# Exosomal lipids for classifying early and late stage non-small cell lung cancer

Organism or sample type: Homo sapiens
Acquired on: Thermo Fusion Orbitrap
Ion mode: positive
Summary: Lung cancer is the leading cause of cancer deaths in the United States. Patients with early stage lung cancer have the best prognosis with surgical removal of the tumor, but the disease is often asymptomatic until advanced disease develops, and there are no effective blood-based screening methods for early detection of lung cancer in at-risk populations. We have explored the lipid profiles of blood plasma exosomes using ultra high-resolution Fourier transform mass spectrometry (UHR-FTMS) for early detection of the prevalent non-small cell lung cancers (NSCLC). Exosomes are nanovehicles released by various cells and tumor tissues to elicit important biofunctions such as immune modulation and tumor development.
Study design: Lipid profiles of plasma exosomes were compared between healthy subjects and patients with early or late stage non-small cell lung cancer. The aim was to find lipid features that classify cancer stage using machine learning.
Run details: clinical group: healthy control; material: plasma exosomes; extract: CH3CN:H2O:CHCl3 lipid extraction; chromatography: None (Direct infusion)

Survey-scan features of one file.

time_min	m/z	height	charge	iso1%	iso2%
3.11	270.315	3.4e5	-	-	-
3.11	225.112	3.3e5	-	-	-
3.11	778.590	3.3e5	-	-	-
3.11	711.548	3.1e5	-	-	-
3.11	888.801	3.1e5	1	52	-
3.11	258.279	3.1e5	-	-	-
3.11	239.128	3.1e5	-	-	-
3.11	304.285	3.1e5	-	-	-
3.11	223.133	2.9e5	-	-	-
3.11	251.201	2.9e5	-	-	-
3.11	167.070	2.9e5	-	-	-
3.11	694.496	2.9e5	-	-	-
3.11	428.249	2.8e5	-	-	-
3.11	786.592	2.7e5	-	-	-
3.11	241.143	2.7e5	-	-	-
3.11	237.148	2.7e5	-	-	-
3.11	689.563	2.7e5	-	-	-
3.11	217.159	2.6e5	-	-	-
3.11	920.719	2.5e5	-	-	-
3.11	180.138	2.5e5	-	-	-
3.11	331.224	2.5e5	-	-	-
3.11	692.406	2.4e5	-	-	-
3.11	722.681	2.4e5	-	-	-
3.11	294.206	2.3e5	-	-	-
3.11	606.546	2.2e5	-	-	-
3.11	283.175	2.2e5	-	-	-
3.11	163.112	2.1e5	-	-	-
3.11	1316.206	2.0e5	-	-	-
3.11	564.499	2.0e5	-	-	-
3.11	369.384	2.0e5	-	-	-
3.11	207.174	2.0e5	-	-	-
3.11	203.143	1.9e5	-	-	-
3.11	333.204	1.9e5	-	-	-
3.11	217.105	1.9e5	-	-	-
3.11	301.211	1.9e5	-	-	-
3.11	415.254	1.9e5	-	-	-
3.11	265.180	1.8e5	-	-	-
3.11	564.447	1.8e5	-	-	-
3.11	300.290	1.8e5	-	-	-
3.11	332.316	1.8e5	-	-	-
3.11	430.265	1.7e5	-	-	-
3.11	285.170	1.7e5	-	-	-
3.11	518.320	1.7e5	-	-	-
3.11	313.201	1.7e5	-	-	-
3.11	271.274	1.5e5	-	-	-
3.11	311.222	1.5e5	-	-	-
3.11	708.130	1.3e5	-	-	-
3.11	281.211	1.3e5	-	-	-
3.11	216.923	1.3e5	-	-	-
3.20	349.178	4.6e5	-	-	-
3.20	272.258	4.5e5	-	-	-
3.20	253.180	3.0e5	-	-	-
3.20	267.159	2.1e5	-	-	-
3.20	165.091	1.7e5	-	-	-
3.29	203.081	8.8e5	-	-	-
3.29	203.086	8.0e5	-	-	-
3.48	190.073	6.0e2	-	-	-
3.48	202.084	3.6e2	-	-	-
3.58	201.070	2.6e3	1	11	-
3.58	271.263	1.7e3	-	-	-
3.58	257.247	1.7e3	-	-	-
3.58	519.139	1.3e3	-	-	-
3.58	285.279	9.9e2	-	-	-
3.58	447.117	6.5e2	-	-	-
3.58	178.078	5.8e2	-	-	-
3.58	202.082	4.8e2	-	-	-
3.58	429.089	3.8e2	-	-	-
3.68	202.078	6.0e5	-	-	-
3.68	205.092	1.1e3	-	-	-
3.68	216.081	8.7e2	-	-	-
3.68	619.503	2.1e2	-	-	-
3.77	202.078	6.0e5	-	-	-
3.77	215.073	1.8e3	-	-	-
3.77	190.065	8.6e2	-	-	-
4.16	548.504	1.2e6	1	31	-
4.16	924.800	4.5e5	-	-	-
4.16	869.700	1.6e5	-	-	-
4.25	898.786	2.1e6	-	-	-
4.25	785.588	1.5e6	-	-	-
4.25	529.462	1.2e6	1	36	-
4.25	822.754	6.1e5	-	-	-
4.25	764.574	5.8e5	1	55	-
4.25	813.620	5.3e5	1	24	-
4.25	789.620	4.0e5	-	-	-
4.25	368.425	3.9e5	-	-	-
4.25	926.817	3.2e5	-	-	-
4.25	550.629	3.2e5	1	40	-
4.25	897.731	3.1e5	-	-	-
4.25	371.228	3.0e5	-	-	-
4.25	516.302	2.9e5	-	-	-
4.25	473.399	2.8e5	-	-	-
4.25	472.275	2.6e5	-	-	-
4.25	564.499	2.0e5	-	-	-
4.25	428.249	1.9e5	-	-	-
4.25	236.177	1.9e5	-	-	-
4.25	579.632	1.8e5	-	-	-
4.25	546.365	1.7e5	2	54	-
4.25	928.831	1.7e5	1	79	-
4.25	894.703	1.6e5	-	-	-
4.25	345.231	1.5e5	-	-	-
4.25	583.470	1.5e5	-	-	-
4.25	557.368	1.5e5	-	-	-
4.25	919.715	1.5e5	1	71	-
4.25	864.802	1.4e5	-	-	-
4.25	812.672	1.3e5	-	-	-
4.25	891.821	1.3e5	-	-	-
4.25	922.734	1.3e5	-	-	-
4.25	924.750	1.3e5	-	-	-
4.25	819.727	1.3e5	-	-	-
4.25	767.535	1.2e5	-	-	-
4.25	666.639	1.2e5	-	-	-
4.25	701.410	1.2e5	-	-	-
4.25	299.162	1.1e5	-	-	-
4.25	700.466	1.1e5	-	-	-
4.25	835.758	1.1e5	-	-	-
4.25	867.684	1.0e5	-	-	-
4.25	511.327	9.7e4	-	-	-
4.25	824.761	9.6e4	-	-	-
4.25	852.801	9.5e4	-	-	-
4.25	678.453	9.5e4	-	-	-
4.25	503.377	9.1e4	-	-	-
4.34	808.585	1.4e6	-	-	-
4.34	879.741	1.2e6	-	-	-
4.34	578.514	3.5e5	1	44	-
4.34	590.391	2.8e5	-	-	-
4.34	792.605	2.2e5	-	-	-
4.34	824.770	2.1e5	1	45	-
4.34	518.322	1.7e5	-	-	-
4.34	832.545	1.5e5	-	-	-
4.34	546.362	1.5e5	2	64	-
4.34	638.608	1.4e5	-	-	-
4.34	810.532	1.4e5	2	75	-
4.34	502.586	1.4e5	-	-	-
4.34	302.196	1.4e5	-	-	-
4.34	533.341	1.2e5	-	-	-
4.34	723.684	1.2e5	-	-	-
4.34	854.558	1.1e5	2	104	-
4.34	708.464	1.1e5	-	-	-
4.34	579.381	1.1e5	-	-	-
4.34	905.827	1.1e5	-	-	-
4.34	933.867	1.1e5	-	-	-
4.34	634.427	1.1e5	-	-	-
4.34	205.159	1.1e5	-	-	-
4.34	854.584	1.1e5	-	-	-
4.34	1317.217	9.5e4	-	-	-
4.34	414.321	9.0e4	-	-	-
4.34	960.895	8.7e4	-	-	-
4.43	606.546	1.7e5	-	-	-
4.43	612.414	1.3e5	-	-	-
4.43	648.380	1.3e5	-	-	-
4.43	547.403	1.2e5	-	-	-
4.43	744.492	1.2e5	-	-	-
4.43	774.601	1.2e5	-	-	-
4.43	729.591	1.1e5	-	-	-
4.43	767.007	1.1e5	-	-	-
4.43	601.645	1.0e5	-	-	-
4.43	797.625	9.6e4	-	-	-
4.52	693.789	1.6e5	-	-	-
4.52	557.619	1.3e5	-	-	-
4.52	568.375	1.2e5	-	-	-
4.52	825.694	1.1e5	-	-	-
4.52	373.098	1.0e5	-	-	-
4.52	799.669	1.0e5	-	-	-
4.52	714.618	9.0e4	-	-	-
4.61	369.384	1.1e5	-	-	-
4.61	391.230	1.1e5	-	-	-
4.61	768.554	1.1e5	-	-	-
4.61	489.314	9.9e4	-	-	-
4.61	838.632	9.7e4	-	-	-
4.61	523.359	9.1e4	-	-	-
4.70	822.754	6.1e5	-	-	-
4.70	869.742	1.2e5	-	-	-
4.70	816.703	1.2e5	-	-	-
4.70	722.981	1.1e5	-	-	-
4.70	638.572	1.1e5	-	-	-
4.70	614.587	9.9e4	-	-	-
4.70	880.824	9.4e4	-	-	-
4.79	647.459	1.4e6	1	44	11
4.79	907.772	4.4e5	-	-	-
4.79	836.616	2.9e5	-	-	-
4.79	568.625	1.5e5	-	-	-
4.79	685.415	1.4e5	-	-	-
4.79	788.518	1.2e5	2	86	-
4.79	356.372	1.1e5	-	-	-
4.79	902.729	1.0e5	-	-	-
4.79	678.453	9.3e4	-	-	-
4.79	282.204	9.2e4	-	-	-
4.88	898.786	1.9e6	-	-	-
4.88	879.741	1.2e6	-	-	-
4.88	905.836	4.5e5	-	-	-
4.88	926.817	3.1e5	-	-	-
4.88	591.061	1.7e5	-	-	-
4.88	679.113	1.6e5	-	-	-
4.88	737.480	1.4e5	-	-	-
4.88	557.870	1.2e5	-	-	-
4.88	746.570	1.1e5	-	-	-
4.88	532.025	1.1e5	-	-	-
4.88	852.801	1.1e5	-	-	-
4.88	814.632	1.0e5	-	-	-
4.88	796.739	9.7e4	-	-	-
4.88	230.248	9.6e4	-	-	-
4.96	706.538	1.3e5	-	-	-
4.96	568.876	1.1e5	-	-	-
4.96	555.354	1.0e5	-	-	-
4.96	752.156	1.0e5	-	-	-
5.05	909.787	1.1e5	-	-	-
5.05	901.817	1.1e5	-	-	-
5.14	808.585	1.3e6	-	-	-
5.14	590.392	3.0e5	-	-	-
5.14	535.606	1.7e5	-	-	-
5.14	590.638	1.1e5	-	-	-
5.14	779.593	1.0e5	-	-	-
5.14	867.684	9.7e4	-	-	-
5.14	1292.207	8.0e4	-	-	-
5.23	546.364	1.4e5	2	59	-
5.32	1318.222	1.2e5	-	-	-
5.32	958.880	1.2e5	-	-	-
5.32	732.610	9.1e4	-	-	-
5.32	440.410	8.4e4	-	-	-
5.41	836.770	1.2e5	-	-	-
5.41	714.618	8.7e4	-	-	-
5.41	744.492	8.2e4	-	-	-
5.41	876.713	8.0e4	-	-	-
5.41	742.575	7.9e4	-	-	-
5.50	231.159	1.4e5	-	-	-
5.50	369.199	8.1e4	-	-	-
5.59	420.885	1.3e5	-	-	-
5.59	610.915	1.2e5	-	-	-
5.59	1291.203	1.1e5	-	-	-
5.59	887.789	8.5e4	-	-	-
5.68	572.845	1.5e5	-	-	-
5.68	540.889	1.3e5	-	-	-
5.68	567.892	1.2e5	-	-	-
5.77	173.449	2.7e5	-	-	-
5.77	897.730	2.6e5	-	-	-
5.77	854.558	9.3e4	-	-	-
5.86	808.585	1.1e6	-	-	-
5.95	692.835	1.3e5	-	-	-
5.95	641.149	1.1e5	-	-	-
5.95	766.504	1.0e5	-	-	-
5.95	920.719	9.6e4	-	-	-
5.95	298.274	7.1e4	-	-	-
6.04	488.872	2.0e5	-	-	-
6.04	270.978	1.5e5	-	-	-
6.04	711.548	1.5e5	-	-	-
6.04	906.826	9.7e4	-	-	-
6.04	689.563	8.4e4	-	-	-
6.04	651.866	7.9e4	-	-	-
6.13	634.876	9.1e5	1	9	-
6.13	437.186	1.3e5	-	-	-
6.13	542.927	1.2e5	-	-	-
6.13	640.833	1.2e5	-	-	-
6.13	436.870	1.2e5	-	-	-
6.13	583.879	1.1e5	-	-	-
6.13	573.161	9.9e4	-	-	-
6.13	739.561	8.5e4	-	-	-
6.13	252.159	8.2e4	-	-	-
6.22	504.858	1.6e5	-	-	-
6.22	447.904	9.0e4	-	-	-
6.31	879.741	9.9e5	-	-	-
6.31	722.471	1.5e5	-	-	-
6.31	816.703	9.9e4	-	-	-
6.31	1317.218	9.1e4	-	-	-
6.40	907.772	3.6e5	-	-	-
6.40	590.392	2.5e5	-	-	-
6.40	371.358	7.1e4	-	-	-
6.49	546.365	1.5e5	-	-	-
6.49	701.410	1.2e5	-	-	-
6.49	929.836	1.0e5	-	-	-
6.49	533.341	8.3e4	-	-	-
6.49	876.713	8.1e4	-	-	-
6.58	808.585	1.2e6	-	-	-
6.58	535.355	1.6e5	-	-	-
6.58	933.867	1.2e5	-	-	-
6.58	648.577	1.0e5	-	-	-
6.58	1291.203	9.4e4	1	95	-
6.58	706.538	9.1e4	-	-	-
6.58	774.601	8.9e4	-	-	-
6.58	523.359	8.4e4	-	-	-
6.67	252.159	9.0e4	-	-	-
6.76	608.877	1.3e5	-	-	-
6.76	887.789	9.7e4	-	-	-
6.76	593.489	8.7e4	-	-	-
6.76	849.542	7.8e4	-	-	-
6.85	474.940	1.6e5	-	-	-
6.85	369.199	8.4e4	-	-	-
6.94	737.146	1.1e5	-	-	-
7.03	465.218	8.5e4	-	-	-
7.12	1330.068	9.6e4	-	-	-
7.12	446.120	9.3e4	-	-	-
7.30	864.802	1.3e5	-	-	-
7.30	811.033	1.3e5	-	-	-
7.30	517.015	1.1e5	-	-	-
7.30	768.554	1.0e5	-	-	-
7.30	463.150	9.5e4	-	-	-
7.39	546.364	1.7e5	-	-	-
7.39	561.710	8.2e4	-	-	-
7.48	907.772	4.4e5	-	-	-
7.48	173.449	3.3e5	-	-	-
7.48	926.817	2.7e5	-	-	-
7.48	770.606	9.3e4	-	-	-
7.48	898.798	9.2e4	-	-	-
7.57	785.588	1.5e6	-	-	-
7.57	808.585	1.4e6	-	-	-
7.57	502.336	1.4e5	-	-	-
7.57	788.518	1.4e5	2	78	-
7.57	786.656	1.1e5	-	-	-
7.57	816.703	1.1e5	-	-	-
7.57	535.856	1.1e5	-	-	-
7.66	879.741	1.1e6	-	-	-
7.66	649.763	2.0e5	-	-	-
7.66	824.770	1.8e5	1	62	-
7.66	693.789	1.6e5	-	-	-
7.66	373.098	1.3e5	-	-	-
7.66	869.700	1.2e5	-	-	-
7.66	909.784	1.1e5	-	-	-
7.66	835.758	1.1e5	-	-	-
7.66	880.824	8.7e4	-	-	-
7.74	907.772	4.4e5	-	-	-
7.74	854.584	1.2e5	-	-	-
7.74	729.591	1.2e5	-	-	-
7.74	902.729	1.1e5	-	-	-
7.74	568.375	1.0e5	-	-	-
7.92	789.620	3.4e5	-	-	-
7.92	810.532	1.2e5	-	-	-
7.92	612.414	1.2e5	-	-	-
7.92	706.538	1.2e5	-	-	-
7.92	547.403	1.1e5	-	-	-
7.92	317.215	1.1e5	-	-	-
7.92	700.466	1.1e5	-	-	-
7.92	414.321	1.0e5	-	-	-
7.92	796.739	1.0e5	-	-	-
7.92	1329.065	1.0e5	-	-	-
7.92	282.204	9.9e4	-	-	-
7.92	511.328	9.6e4	-	-	-
7.92	737.146	9.5e4	3	156	-
7.92	814.632	9.0e4	-	-	-
8.01	352.160	1.1e5	-	-	-
8.01	579.883	9.1e4	-	-	-
8.01	746.569	8.6e4	-	-	-
8.10	235.206	7.3e5	-	-	-
8.10	502.586	1.6e5	-	-	-
8.10	799.669	1.2e5	-	-	-
8.10	562.343	1.1e5	-	-	-
8.10	257.247	8.6e4	-	-	-
8.19	420.885	1.2e5	-	-	-
8.28	898.786	1.7e6	-	-	-
8.28	557.368	1.3e5	-	-	-
8.28	854.558	9.9e4	-	-	-
8.28	259.190	9.2e4	-	-	-
8.46	958.880	1.3e5	-	-	-
8.55	608.877	1.2e5	-	-	-
8.64	474.940	1.1e5	-	-	-
8.64	816.703	9.0e4	-	-	-
8.91	808.585	1.2e6	-	-	-
8.91	879.741	1.1e6	-	-	-
8.91	926.817	3.2e5	-	-	-
8.91	203.143	1.1e5	-	-	-
8.91	638.608	1.1e5	-	-	-
8.91	723.684	9.4e4	-	-	-
9.00	789.619	3.1e5	-	-	-
9.00	922.734	9.5e4	-	-	-
9.00	849.542	8.6e4	-	-	-
9.09	898.786	1.9e6	-	-	-
9.09	785.588	1.5e6	-	-	-
9.09	430.265	1.3e5	-	-	-
9.09	722.981	1.2e5	-	-	-
9.09	648.577	9.4e4	-	-	-
9.09	230.248	8.7e4	-	-	-
9.09	739.561	8.6e4	-	-	-
9.18	517.015	1.1e5	-	-	-
9.18	282.279	8.4e4	-	-	-
9.36	502.335	1.2e5	-	-	-
9.45	1213.805	1.3e5	-	-	-
9.45	770.606	1.1e5	-	-	-
9.45	576.385	1.0e5	-	-	-
9.54	540.330	9.8e4	-	-	-
9.81	926.815	3.0e5	-	-	-
9.81	569.454	1.2e5	-	-	-
9.81	854.584	9.5e4	-	-	-
9.90	879.741	1.1e6	-	-	-
9.90	907.772	4.4e5	-	-	-
9.90	547.403	9.7e4	-	-	-
9.99	789.619	3.3e5	-	-	-
9.99	1330.068	1.1e5	-	-	-
9.99	386.238	8.7e4	-	-	-
10.17	555.354	1.2e5	-	-	-
